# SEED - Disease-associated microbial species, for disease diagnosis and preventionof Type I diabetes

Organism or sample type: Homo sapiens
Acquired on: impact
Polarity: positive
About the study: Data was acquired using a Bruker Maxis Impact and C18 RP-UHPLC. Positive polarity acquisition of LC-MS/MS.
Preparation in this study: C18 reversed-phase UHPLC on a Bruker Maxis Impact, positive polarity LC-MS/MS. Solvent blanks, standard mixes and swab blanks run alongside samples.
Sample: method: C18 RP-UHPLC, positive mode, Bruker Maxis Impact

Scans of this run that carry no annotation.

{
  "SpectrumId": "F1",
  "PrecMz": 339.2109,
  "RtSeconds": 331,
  "productMz": [105.068, 109.063, 109.101, 119.081, 121.100, 133.100, 135.116, 149.095, 151.073, 163.076, 163.111, 187.110, 203.057, 211.092, 217.070, 233.967, 241.071, 245.066, 247.085, 263.077, 279.155, 296.254, 317.157, 337.103, 337.162, 337.198, 337.232, 339.212],
  "intensity": [754, 767, 579, 471, 537, 454, 879, 483, 425, 458, 450, 454, 450, 3118, 512, 463, 438, 1300, 917, 454, 1613, 787, 567, 4568, 829, 2947, 2866, 10000]
}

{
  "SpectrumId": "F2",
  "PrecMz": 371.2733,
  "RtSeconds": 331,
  "productMz": [81.068, 93.068, 107.082, 109.100, 119.084, 121.101, 125.094, 133.100, 137.095, 149.095, 149.129, 151.109, 163.109, 173.133, 175.112, 227.059, 229.141, 245.069, 245.100, 247.082, 263.076, 277.213, 281.210, 351.182, 353.197, 369.199, 369.259, 371.273],
  "intensity": [278, 408, 493, 595, 243, 377, 286, 406, 272, 262, 243, 360, 246, 290, 223, 338, 683, 1066, 259, 368, 579, 446, 392, 232, 728, 295, 930, 10000]
}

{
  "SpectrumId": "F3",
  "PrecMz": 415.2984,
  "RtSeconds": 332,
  "productMz": [107.084, 133.100, 147.042, 189.042, 217.084, 227.057, 245.068, 245.103, 246.071, 259.088, 261.108, 263.078, 264.082, 317.166, 335.189, 353.194, 354.194, 355.210, 371.204, 372.209, 373.223, 385.189, 389.222, 397.284, 412.272, 413.196, 413.282, 415.299],
  "intensity": [95, 97, 137, 94, 134, 219, 1044, 137, 127, 98, 90, 1169, 124, 91, 276, 412, 97, 137, 298, 102, 226, 116, 121, 105, 206, 164, 942, 10000]
}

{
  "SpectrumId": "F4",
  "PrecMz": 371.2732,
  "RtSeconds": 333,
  "productMz": [81.069, 93.068, 95.085, 99.079, 107.082, 109.099, 119.084, 121.100, 125.094, 135.115, 137.095, 147.044, 147.119, 149.058, 151.110, 159.115, 161.130, 199.064, 229.145, 245.066, 247.082, 263.076, 277.214, 351.181, 353.196, 369.206, 369.258, 371.273],
  "intensity": [369, 287, 306, 251, 317, 311, 289, 380, 327, 225, 249, 359, 231, 302, 385, 242, 330, 222, 228, 771, 587, 451, 306, 329, 332, 306, 978, 10000]
}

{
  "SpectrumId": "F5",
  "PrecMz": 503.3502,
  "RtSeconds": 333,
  "productMz": [95.085, 109.100, 111.079, 125.095, 141.089, 149.057, 179.106, 207.137, 227.124, 233.068, 249.099, 261.110, 263.076, 265.137, 331.189, 345.200, 369.191, 417.165, 435.166, 485.244, 485.286, 485.344, 487.266, 500.282, 501.201, 501.278, 501.331, 503.350],
  "intensity": [67, 81, 62, 79, 64, 59, 67, 60, 174, 71, 59, 64, 69, 62, 62, 121, 57, 88, 80, 67, 77, 75, 59, 86, 151, 893, 827, 10000]
}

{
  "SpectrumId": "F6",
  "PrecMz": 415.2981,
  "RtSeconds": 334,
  "productMz": [109.100, 125.094, 147.044, 147.111, 149.095, 217.079, 227.057, 245.067, 247.080, 261.097, 263.079, 317.177, 335.184, 336.190, 337.204, 351.180, 353.198, 354.200, 355.214, 371.207, 372.208, 373.223, 385.186, 389.220, 413.195, 413.230, 413.285, 415.299],
  "intensity": [97, 104, 161, 88, 100, 115, 124, 239, 129, 85, 292, 144, 776, 122, 128, 111, 1140, 177, 104, 673, 137, 216, 127, 182, 114, 260, 1787, 10000]
}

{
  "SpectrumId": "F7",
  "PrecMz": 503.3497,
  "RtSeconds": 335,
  "productMz": [81.070, 97.100, 121.099, 125.095, 151.072, 189.113, 227.128, 245.067, 245.137, 261.109, 263.078, 345.198, 351.181, 353.194, 361.197, 389.193, 389.221, 435.163, 500.275, 501.278, 501.333, 503.350],
  "intensity": [51, 53, 60, 67, 57, 77, 115, 78, 75, 104, 79, 78, 53, 79, 57, 51, 52, 57, 63, 795, 746, 10000]
}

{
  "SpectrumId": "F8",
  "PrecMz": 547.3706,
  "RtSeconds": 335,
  "productMz": [97.099, 107.083, 125.095, 143.104, 163.111, 189.111, 193.118, 217.140, 227.126, 245.136, 249.107, 249.143, 261.107, 267.158, 293.171, 307.089, 337.102, 359.238, 369.223, 387.234, 388.235, 431.276, 529.330, 544.292, 544.329, 545.342, 547.373],
  "intensity": [104, 72, 255, 101, 77, 256, 80, 121, 196, 135, 74, 129, 82, 79, 73, 107, 115, 79, 96, 296, 74, 72, 72, 91, 158, 1776, 10000]
}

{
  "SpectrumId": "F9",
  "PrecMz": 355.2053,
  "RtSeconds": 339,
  "productMz": [95.084, 105.034, 105.070, 107.084, 109.063, 123.078, 147.043, 149.058, 149.131, 151.112, 163.112, 191.066, 209.072, 210.086, 217.076, 229.076, 235.085, 241.109, 245.070, 247.086, 257.103, 259.118, 261.101, 263.076, 335.186, 353.197, 353.217, 355.206],
  "intensity": [316, 403, 400, 469, 338, 440, 578, 1078, 258, 254, 467, 747, 536, 229, 447, 274, 371, 265, 225, 492, 271, 705, 227, 278, 267, 645, 652, 10000]
}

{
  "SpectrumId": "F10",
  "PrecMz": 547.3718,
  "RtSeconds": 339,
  "productMz": [125.095, 233.079, 249.107, 333.163, 337.098, 544.323, 545.347, 547.372],
  "intensity": [185, 98, 88, 86, 89, 150, 2161, 10000]
}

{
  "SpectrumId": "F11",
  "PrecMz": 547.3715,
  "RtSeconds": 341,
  "productMz": [227.124, 544.287, 544.326, 545.344, 547.372],
  "intensity": [128, 187, 179, 2554, 10000]
}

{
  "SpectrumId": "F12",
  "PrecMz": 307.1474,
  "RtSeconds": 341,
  "productMz": [79.054, 81.069, 95.084, 107.047, 119.088, 125.094, 137.096, 149.010, 151.110, 153.091, 167.021, 171.031, 183.028, 189.042, 199.064, 201.039, 207.053, 209.046, 217.073, 227.057, 235.085, 241.075, 245.067, 246.068, 247.081, 263.078, 264.081, 291.192],
  "intensity": [816, 1357, 665, 614, 573, 1183, 1004, 844, 825, 871, 601, 1064, 587, 2063, 935, 614, 1151, 1394, 1086, 4031, 628, 591, 10000, 1022, 1224, 5542, 656, 1293]
}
